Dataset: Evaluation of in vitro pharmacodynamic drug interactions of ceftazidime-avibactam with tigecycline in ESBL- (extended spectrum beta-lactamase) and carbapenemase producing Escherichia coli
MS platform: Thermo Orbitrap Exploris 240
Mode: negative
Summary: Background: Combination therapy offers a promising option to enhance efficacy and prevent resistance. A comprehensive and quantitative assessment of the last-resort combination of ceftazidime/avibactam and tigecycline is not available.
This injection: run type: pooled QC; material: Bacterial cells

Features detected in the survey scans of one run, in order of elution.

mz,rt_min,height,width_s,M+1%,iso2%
436.9069,8.09,1.4e6,6,12,31
646.8760,8.09,1.4e6,5,18,39
328.9009,8.09,1.1e6,7,-,-
426.8781,8.09,9.5e5,7,8,56
534.8837,8.09,7.4e5,6,14,41
336.9715,8.09,5.0e5,9,12,17
240.9525,8.09,4.8e5,6,-,-
744.8529,8.09,4.5e5,5,21,55
632.8603,8.09,4.3e5,6,17,40
622.8314,8.09,3.5e5,6,15,67
532.9253,8.09,2.7e5,8,17,27
159.9655,8.09,2.0e5,17,-,-
730.8373,8.09,1.9e5,5,15,36
722.8058,8.09,1.9e5,5,-,-
720.8082,8.09,1.7e5,6,22,-
842.8293,8.09,1.6e5,4,28,55
324.9141,8.09,1.3e5,8,-,-
528.8501,8.09,1.2e5,6,-,-
232.9210,8.09,1.1e5,6,-,-
422.8913,8.09,1.1e5,8,-,-
242.9505,8.09,1.0e5,4,-,-
434.9486,8.11,4.8e5,9,12,22
128.9598,8.11,2.0e5,9,-,-
454.9181,8.11,2.0e5,6,-,-
630.9020,8.11,1.5e5,6,-,-
420.9331,8.11,1.0e5,11,-,-
650.8720,8.11,1.0e5,5,-,-
356.9417,8.12,1.9e5,6,-,-
61.0182,8.13,2.0e6,3,-,-
238.9942,8.13,2.5e5,11,-,-
408.9120,8.13,1.1e5,7,-,-
156.9643,8.14,2.7e5,7,-,-
232.9756,8.17,1.1e5,49,-,-
234.9761,8.19,3.1e5,49,-,-
221.0310,8.19,2.2e5,6,10,12
147.9468,8.19,1.3e5,13,-,-
89.0245,8.20,1.2e6,8,-,-
585.3436,8.20,3.0e5,13,37,9
245.8452,8.20,1.2e5,10,-,-
123.9023,8.21,9.7e5,4,-,-
240.9699,8.21,4.0e5,45,7,-
244.9655,8.21,1.6e5,43,-,-
247.8433,8.21,1.4e5,10,-,-
136.8634,8.22,3.9e5,4,-,-
127.0015,8.22,3.8e5,17,-,-
61.9884,8.23,1.1e6,4,-,-
221.8007,8.25,1.3e6,3,-,-
217.0033,8.26,5.8e5,50,-,-
61.0182,8.27,1.9e6,9,-,-
75.0089,8.27,2.9e5,6,-,-
132.8681,8.29,2.1e6,7,-,-
61.0181,8.29,1.8e6,4,-,-
134.8663,8.29,4.3e5,8,-,-
236.9715,8.29,1.2e5,49,-,-
61.0182,8.30,1.8e6,3,-,-
89.0245,8.30,1.2e6,6,-,-
136.8634,8.30,5.4e5,5,-,-
61.9884,8.32,1.8e6,4,-,-
83.0252,8.32,6.8e5,10,-,-
73.0296,8.32,2.7e5,6,-,-
221.8008,8.33,1.8e6,5,-,-
182.9218,8.33,3.3e5,19,-,-
155.8744,8.33,1.3e5,26,-,-
225.7962,8.35,1.2e6,25,-,-
180.9238,8.35,7.6e5,11,-,-
61.0182,8.36,1.9e6,4,-,-
158.9892,8.36,4.6e5,6,-,-
61.9885,8.37,2.0e6,3,-,-
136.8634,8.37,7.4e5,4,-,-
61.0182,8.38,1.9e6,6,-,-
75.0089,8.38,2.7e5,4,-,-
162.9402,8.39,3.7e5,18,-,-
184.9190,8.39,1.1e5,19,-,-
89.0245,8.40,1.1e6,6,-,-
61.9884,8.46,2.1e6,4,-,-
61.0182,8.46,1.9e6,6,-,-
112.9858,8.47,4.1e5,9,-,-
227.7939,8.48,2.8e5,24,-,-
61.0182,8.49,1.9e6,2,-,-
142.9754,8.49,3.5e5,4,-,-
112.9858,8.50,4.2e5,6,-,-
61.0182,8.51,2.0e6,3,-,-
65.0146,8.52,1.4e5,38,-,-
60.0182,8.54,1.1e5,5,-,-
61.0182,8.58,1.9e6,5,-,-
119.9472,8.58,1.2e5,21,-,-
170.8335,8.59,1.3e6,4,-,-
89.0245,8.60,8.9e5,3,-,-
112.9858,8.61,4.2e5,6,-,-
73.0296,8.63,2.9e5,10,-,-
125.8993,8.63,2.8e5,37,-,-
127.8976,8.63,1.6e5,37,-,-
61.0182,8.64,1.9e6,3,-,-
214.8332,8.64,2.4e5,32,-,-
208.9349,8.64,1.1e5,18,-,-
179.0384,8.65,1.0e5,8,10,-
123.9023,8.66,1.3e6,7,-,-
212.8350,8.66,2.3e5,32,-,-
61.0182,8.67,1.9e6,4,-,-
138.8604,8.67,2.0e5,28,-,-
136.8634,8.68,1.0e6,21,-,-
172.8323,8.68,2.5e5,11,-,-
125.9005,8.69,4.5e5,38,-,-
197.8525,8.69,1.2e5,9,8,-
134.8948,8.70,2.9e5,6,-,-
176.8264,8.70,1.5e5,10,-,-
121.0297,8.71,1.4e5,52,-,-
61.0182,8.72,1.8e6,3,-,-
179.0383,8.72,1.0e5,4,-,-
168.8365,8.73,1.5e6,10,-,-
174.8292,8.73,4.0e5,11,-,-
155.0020,8.73,2.7e5,9,-,-
174.8274,8.73,2.2e5,6,18,-
167.8370,8.73,1.6e5,6,-,-
169.8339,8.73,1.6e5,9,-,-
136.8919,8.73,1.1e5,6,-,-
195.8555,8.73,1.1e5,10,-,-
116.9288,8.74,1.1e5,14,-,-
123.9023,8.76,1.2e6,4,-,-
180.9238,8.76,5.4e5,3,-,-
119.9472,8.76,2.7e5,5,-,-
182.9215,8.76,2.5e5,2,-,-
244.0554,8.77,1.5e5,2,-,-
265.0752,8.79,2.0e6,2,-,-
116.9726,8.79,1.3e6,2,-,-
221.0310,8.79,7.2e5,2,-,-
159.0778,8.79,5.1e5,4,-,-
585.3434,8.79,2.4e5,2,-,-
470.9882,8.79,2.1e5,3,-,-
85.0296,8.79,1.3e5,2,-,-
403.0007,8.80,9.3e5,4,13,-
567.0062,8.80,7.1e5,6,-,-
320.9973,8.80,6.0e5,2,-,-
241.0809,8.80,3.6e5,2,-,-
179.0384,8.80,3.4e5,6,-,-
73.0296,8.80,3.1e5,10,-,-
156.9125,8.80,3.1e5,3,-,-
158.9107,8.80,1.5e5,2,-,-
552.9913,8.80,1.3e5,2,-,-
61.2264,8.81,1.3e6,2,-,-
731.0122,8.81,3.2e5,9,-,-
390.0014,8.81,2.7e5,3,-,-
196.9946,8.81,2.5e5,3,-,-
444.9852,8.82,1.3e6,13,-,-
280.9788,8.82,8.9e5,13,-,-
198.9758,8.82,2.6e5,6,-,-
430.9699,8.82,1.9e5,3,-,-
362.9825,8.83,1.7e6,11,-,-
526.9883,8.83,1.1e6,7,-,-
358.9955,8.83,9.3e5,12,-,-
523.0014,8.83,9.0e5,8,-,-
608.9910,8.83,8.6e5,5,-,-
118.9697,8.83,8.2e5,5,-,-
756.5417,8.83,8.0e5,6,-,-
364.9795,8.83,6.2e5,9,-,-
446.9825,8.83,5.2e5,4,-,-
223.0128,8.83,4.9e5,6,-,-
76.2564,8.83,4.2e5,4,-,-
282.9759,8.83,4.1e5,6,-,-
687.0067,8.83,4.1e5,8,-,-
790.5352,8.83,3.7e5,11,-,-
172.9580,8.83,3.1e5,2,-,-
117.2578,8.83,2.3e5,5,-,-
783.0255,8.84,1.7e6,11,33,-
790.0337,8.84,9.3e5,8,-,-
865.0289,8.84,8.8e5,11,23,-
690.9935,8.84,5.1e5,9,-,-
528.9851,8.84,3.9e5,9,-,-
88.5611,8.84,2.0e5,6,-,-
872.0366,8.85,9.0e5,12,57,-
276.9920,8.85,6.3e5,13,-,-
96.7575,8.85,4.3e5,6,-,-
82.0031,8.85,2.3e5,7,-,-
180.9570,8.85,2.2e5,9,-,-
70.3380,8.86,1.4e6,11,-,-
879.5461,8.86,1.3e6,7,-,-
797.5434,8.86,1.0e6,9,-,-
749.0314,8.86,5.6e5,8,-,-
76.2564,8.86,4.2e5,5,-,-
158.9393,8.86,3.4e5,15,-,-
171.0277,8.86,2.4e5,9,-,-
137.7592,8.86,2.0e5,4,-,-
756.0397,8.87,1.3e6,11,29,-
440.9987,8.87,7.8e5,11,-,-
850.0227,8.87,2.2e5,6,-,-
838.5447,8.88,1.7e6,8,-,-
79.4496,8.88,6.1e5,10,-,-
210.0080,8.88,2.7e5,10,-,-
824.0272,8.88,1.9e5,7,-,-
140.9940,8.89,1.7e6,11,-,-
469.0470,8.89,1.0e6,11,-,-
831.0352,8.89,8.9e5,8,57,-
304.9489,8.89,5.8e5,9,-,-
605.0043,8.89,5.0e5,13,-,-
468.8899,8.89,3.9e5,12,-,-
469.0580,8.89,3.7e5,5,-,-
768.0204,8.89,2.6e5,7,-,-
387.0401,8.90,1.3e6,12,-,-
386.9209,8.90,5.9e5,11,-,-
112.9858,8.90,5.4e5,18,-,-
457.0188,8.90,4.9e5,12,-,-
223.0131,8.90,4.3e5,8,-,-
348.9669,8.90,2.8e5,4,-,-
304.9523,8.91,5.5e5,9,-,-
386.9260,8.91,5.5e5,8,-,-
387.0137,8.92,1.1e6,13,-,-
469.0122,8.92,7.7e5,13,-,-
305.0142,8.93,1.1e6,8,-,-
305.0971,8.93,5.6e5,10,-,-
76.2565,8.93,3.6e5,5,-,-
469.0015,8.93,3.2e5,6,-,-
179.0382,8.94,3.1e5,2,-,-
141.0207,8.96,2.1e6,11,16,13
141.0402,8.96,1.8e6,13,-,-
305.0348,8.96,9.0e5,6,-,-
502.0630,8.97,1.1e6,6,-,-
666.0690,8.97,6.5e5,7,-,-
748.0716,8.97,4.2e5,6,-,-
420.0605,8.98,1.1e6,7,-,-
338.0571,8.98,1.0e6,6,-,-
584.0661,8.98,8.1e5,5,-,-
256.0539,8.98,5.8e5,6,-,-
416.0532,8.98,5.5e5,5,-,-
88.0405,8.98,4.4e5,9,-,-
498.0560,8.98,3.8e5,7,-,-
334.0500,8.98,3.3e5,5,-,-
687.0067,8.98,2.3e5,9,-,-
574.9939,8.98,2.3e5,8,-,-
82.0031,8.98,1.8e5,7,-,-
92.0476,8.99,1.1e6,11,-,-
170.0437,8.99,7.9e5,6,-,-
73.0296,8.99,3.2e5,11,-,-
222.9755,8.99,1.8e5,8,-,-
830.0745,8.99,1.4e5,3,-,-
580.0589,9.00,3.1e5,6,-,-
76.2565,9.00,2.2e5,6,-,-
388.9853,9.00,1.7e5,17,-,-
850.0229,9.00,1.5e5,6,-,-
223.0131,9.02,2.7e5,5,-,-
662.0611,9.02,2.0e5,8,-,-
143.0238,9.02,1.8e5,6,-,-
821.0029,9.02,1.5e5,8,-,-
171.0277,9.03,1.7e5,8,-,-
305.0359,9.04,3.9e5,9,-,-
568.0101,9.04,1.3e5,6,-,-
485.0035,9.05,9.0e5,13,13,-
196.9945,9.05,5.0e5,11,-,-
345.0160,9.05,2.9e5,17,-,-
147.9468,9.05,2.1e5,17,-,-
375.1794,9.05,1.5e5,4,-,-
263.0128,9.05,1.4e5,9,-,-
610.9882,9.05,1.1e5,5,-,-
61.9884,9.06,1.5e6,8,-,-
143.9916,9.06,1.0e6,16,-,-
649.0092,9.06,4.4e5,17,-,-
305.0125,9.06,4.2e5,5,-,-
405.0873,9.06,4.0e5,6,-,-
323.0839,9.06,2.9e5,4,-,-
241.0808,9.07,1.2e6,5,-,-
140.9948,9.07,1.1e6,13,-,-
159.0777,9.07,1.0e6,6,-,-
390.0013,9.07,3.1e5,9,-,-
487.0900,9.07,2.0e5,6,-,-
244.0552,9.07,1.5e5,4,-,-
634.9938,9.07,1.3e5,6,-,-
738.9994,9.08,1.8e5,12,-,-
242.9668,9.08,1.1e5,3,-,-
772.9959,9.08,1.0e5,7,-,-
552.9912,9.09,1.6e5,6,-,-
180.9570,9.09,1.1e5,6,-,-
158.9107,9.11,1.7e5,4,-,-
470.9880,9.11,1.6e5,11,-,-
112.9227,9.11,1.5e5,26,-,-
136.8632,9.11,1.3e5,3,-,-
73.0296,9.12,4.1e5,16,-,-
137.1047,9.12,1.7e5,105,-,-
320.9973,9.13,4.4e5,24,11,-
614.0828,9.14,3.5e5,10,17,-
778.0883,9.14,1.1e5,7,-,-
61.0182,9.15,2.2e6,3,-,-
207.0422,9.15,1.1e6,24,-,-
450.0772,9.15,8.7e5,10,-,-
267.1182,9.15,6.2e5,9,-,-
532.0801,9.15,5.5e5,10,10,-
203.0644,9.15,2.7e5,11,-,-
354.0587,9.15,1.8e5,11,-,-
263.1048,9.15,1.2e5,9,-,-
600.0674,9.15,1.0e5,11,-,-
368.0743,9.16,9.1e5,11,8,-
696.0855,9.16,1.7e5,9,-,-
118.0511,9.17,2.5e5,11,-,-
436.0617,9.17,1.9e5,13,-,-
286.0708,9.18,7.7e5,11,-,-
200.0543,9.18,3.0e5,11,-,-
121.0612,9.18,2.8e5,9,-,-
76.0315,9.18,2.8e5,5,-,-
451.0807,9.18,9.8e4,9,-,-
106.0413,9.19,2.5e5,2,-,-
141.0400,9.20,4.4e5,5,-,-
518.0645,9.20,1.5e5,12,-,-
180.0232,9.20,1.1e5,14,-,-
585.3435,9.21,3.2e5,22,-,-
76.0316,9.21,2.8e5,6,-,-
240.9699,9.21,1.3e5,63,-,-
119.0172,9.22,6.8e5,29,-,-
179.0384,9.22,4.9e5,28,-,-
251.0596,9.22,1.4e5,6,-,-
158.9106,9.22,1.2e5,9,-,-
266.0745,9.22,1.0e5,15,-,-
61.9884,9.23,1.7e6,9,-,-
352.2136,9.23,2.0e5,19,28,-
141.0386,9.23,1.7e5,4,-,-
121.0297,9.23,1.3e5,64,-,-
328.1261,9.23,1.1e5,6,-,-
129.0560,9.23,9.8e4,103,-,-
85.0296,9.24,3.9e5,7,-,-
190.0521,9.24,3.7e5,17,-,-
307.0678,9.24,3.7e5,7,-,-
367.0895,9.24,2.3e5,6,-,-
258.1825,9.24,2.1e5,6,14,-
303.0341,9.24,1.6e5,11,-,-
448.1504,9.24,1.4e5,6,-,-
586.3470,9.24,1.3e5,21,-,-
253.1448,9.24,1.0e5,10,-,-
167.0328,9.25,1.1e5,6,-,-
453.1261,9.25,1.0e5,4,-,-
222.0305,9.28,2.4e5,14,-,-
141.0139,9.29,4.5e5,14,-,-
156.9125,9.29,3.0e5,34,-,-
132.8681,9.32,8.9e5,14,-,-
141.0400,9.32,2.8e5,12,-,-
140.9943,9.34,2.7e5,9,-,-
156.9911,9.35,7.0e5,20,-,-
134.8662,9.35,4.5e5,16,-,-
323.0448,9.35,2.8e5,13,-,-
141.0407,9.35,2.2e5,7,-,-
61.0182,9.37,2.1e6,6,-,-
83.0252,9.38,5.0e5,23,-,-
158.9393,9.38,3.4e5,11,-,-
234.9761,9.39,1.5e5,90,-,-
61.0182,9.40,2.0e6,4,-,-
123.9023,9.41,1.2e6,22,-,-
73.0296,9.42,3.3e5,6,-,-
61.0182,9.43,2.0e6,3,-,-
136.8635,9.43,4.4e5,9,-,-
129.9760,9.44,2.2e5,16,-,-
245.8452,9.47,2.1e5,42,-,-
247.8433,9.47,2.1e5,43,-,-
73.0296,9.48,3.6e5,9,-,-
125.8993,9.48,3.3e5,23,-,-
125.9005,9.50,4.6e5,26,-,-
123.9023,9.53,1.3e6,22,-,-
136.8635,9.53,6.3e5,6,-,-
156.9911,9.54,7.8e5,10,-,-
83.0252,9.55,4.7e5,3,-,-
125.8997,9.55,4.2e5,12,-,-
89.0245,9.57,5.1e5,14,-,-
125.9005,9.60,4.3e5,10,-,-
122.0646,9.61,3.4e5,16,-,-
141.0207,9.64,1.7e5,9,-,-
61.0182,9.65,2.0e6,3,-,-
136.8635,9.66,6.3e5,10,-,-
184.9190,9.66,1.4e5,57,-,-
221.8008,9.67,1.1e6,29,-,-
61.0182,9.68,1.9e6,2,-,-
223.7986,9.68,1.4e6,101,1,49
180.9238,9.68,9.2e5,21,4,-
155.8744,9.69,1.0e5,90,-,-
140.9943,9.71,1.1e5,14,-,-
119.9472,9.72,2.1e5,41,-,-
89.0245,9.74,4.8e5,4,-,-
77.0286,9.76,1.3e6,3,-,-
83.0252,9.76,5.2e5,13,-,-
106.0412,9.76,2.6e5,2,-,-
65.0146,9.76,2.5e5,41,-,-
77.0286,9.80,1.6e6,4,-,-
159.0318,9.80,3.4e5,7,-,-
172.9582,9.80,2.9e5,81,-,-
74.0249,9.80,2.8e5,7,-,-
162.0063,9.80,2.0e5,7,-,-
320.0479,9.81,1.3e5,14,-,-
388.0746,9.81,1.0e5,19,-,-
61.0182,9.82,2.0e6,9,-,-
106.0412,9.83,1.7e5,5,-,-
116.9727,9.84,1.3e5,25,-,-
155.0020,9.86,2.9e5,62,-,-
145.0621,9.88,9.3e5,8,6,-
230.0397,9.88,4.8e5,7,7,-
61.0182,9.89,1.8e6,4,-,-
227.0652,9.89,3.0e5,8,9,-
89.0245,9.90,5.5e5,4,-,-
141.0137,9.90,1.3e5,13,-,-
227.7939,9.91,1.8e5,100,-,-
180.9238,9.92,9.2e5,37,-,-
142.0205,9.92,6.2e5,2,-,-
182.9218,9.92,3.9e5,57,-,-
106.0413,9.92,1.8e5,2,-,-
73.0296,9.93,3.7e5,21,-,-
61.0182,9.95,1.9e6,2,-,-
142.0204,9.95,5.5e5,4,-,-
